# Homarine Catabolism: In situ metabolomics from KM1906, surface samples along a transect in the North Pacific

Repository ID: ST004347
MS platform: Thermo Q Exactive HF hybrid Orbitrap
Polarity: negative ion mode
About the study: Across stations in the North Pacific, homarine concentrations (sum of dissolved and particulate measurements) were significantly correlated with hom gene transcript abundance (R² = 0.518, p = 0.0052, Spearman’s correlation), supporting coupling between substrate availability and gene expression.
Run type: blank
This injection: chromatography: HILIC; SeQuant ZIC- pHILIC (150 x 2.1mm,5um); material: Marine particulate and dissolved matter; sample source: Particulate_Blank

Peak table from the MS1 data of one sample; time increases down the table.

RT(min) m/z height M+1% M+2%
20.64 61.998 1.7e5 - -
20.64 191.057 1.2e5 - -
20.64 227.057 9.0e4 - -
20.64 111.936 7.6e4 - -
20.64 253.924 5.2e4 - -
20.64 146.024 5.2e4 - -
20.66 172.051 8.0e4 - -
20.66 157.997 5.3e4 - -
20.67 165.041 6.4e4 - -
20.67 87.019 5.6e4 - -
20.69 112.039 9.1e4 - -
20.69 174.954 7.9e4 - -
20.69 154.061 5.9e4 - -
20.71 80.011 6.2e4 - -
20.71 219.088 5.3e4 - -
20.71 124.001 3.8e4 - -
20.72 61.001 2.5e5 - -
20.72 103.039 1.1e5 - -
20.72 123.901 6.2e4 - -
20.74 96.969 3.1e5 - -
20.74 98.966 1.4e5 - -
20.74 311.169 7.6e4 - -
20.74 258.921 6.2e4 - -
20.74 134.985 5.8e4 - -
20.74 116.949 5.3e4 - -
20.75 255.923 6.0e4 - -
20.75 164.065 5.1e4 - -
20.77 194.970 6.0e4 - -
20.77 232.084 5.4e4 - -
20.77 115.029 4.8e4 - -
20.77 238.892 3.8e4 - -
20.78 151.062 7.2e4 - -
20.78 159.030 5.4e4 - -
20.78 99.008 4.7e4 - -
20.78 155.045 4.6e4 - -
20.80 165.041 6.8e4 - -
20.81 92.049 2.2e5 - -
20.81 288.958 7.7e4 - -
20.81 212.235 5.8e4 - -
20.81 174.940 5.6e4 - -
20.81 243.100 4.3e4 - -
20.83 212.019 1.1e5 - -
20.83 61.017 8.4e4 - -
20.83 114.935 3.5e4 - -
20.84 210.059 3.4e5 - -
20.84 93.019 9.7e4 - -
20.84 72.008 6.8e4 - -
20.84 87.019 5.9e4 - -
20.86 115.014 6.2e4 - -
20.87 137.054 6.5e4 - -
20.89 139.937 7.9e4 - -
20.90 141.000 1.8e5 - -
20.90 212.132 1.1e5 - -
20.90 200.094 9.9e4 - -
20.90 230.105 7.0e4 - -
20.90 157.997 6.4e4 - -
20.90 93.018 6.3e4 - -
20.90 211.062 6.3e4 - -
20.90 157.000 5.1e4 - -
20.93 129.091 1.7e5 - -
20.93 216.089 1.5e5 - -
20.93 161.082 9.9e4 - -
20.93 119.060 8.3e4 - -
20.93 221.943 7.2e4 - -
20.93 174.954 6.9e4 - -
20.95 165.018 9.2e4 - -
20.96 88.003 6.7e4 - -
20.96 204.088 6.5e4 - -
20.98 137.046 1.0e5 - -
20.98 257.947 5.9e4 - -
20.98 182.957 5.2e4 - -
20.98 151.039 4.7e4 - -
20.98 157.086 4.5e4 - -
20.99 65.997 3.1e5 - -
20.99 149.046 3.0e5 - -
20.99 187.062 2.1e5 - -
20.99 110.024 1.1e5 - -
20.99 158.046 1.0e5 - -
20.99 146.054 1.0e5 - -
20.99 227.008 8.7e4 - -
20.99 100.003 8.6e4 - -
20.99 254.924 6.3e4 - -
20.99 250.963 4.9e4 - -
20.99 255.100 4.6e4 - -
21.01 76.003 6.9e4 - -
21.01 149.035 6.6e4 - -
21.01 185.010 5.2e4 - -
21.02 255.923 8.2e4 - -
21.02 158.016 5.3e4 - -
21.02 157.000 4.6e4 - -
21.04 143.070 7.2e4 - -
21.04 87.019 5.5e4 - -
21.05 61.017 1.1e5 - -
21.05 311.398 6.8e4 - -
21.05 311.897 6.5e4 - -
21.07 129.029 7.1e4 - -
21.07 117.045 4.1e4 - -
21.07 115.050 3.6e4 - -
21.08 156.000 2.1e5 - -
21.08 133.040 1.9e5 - -
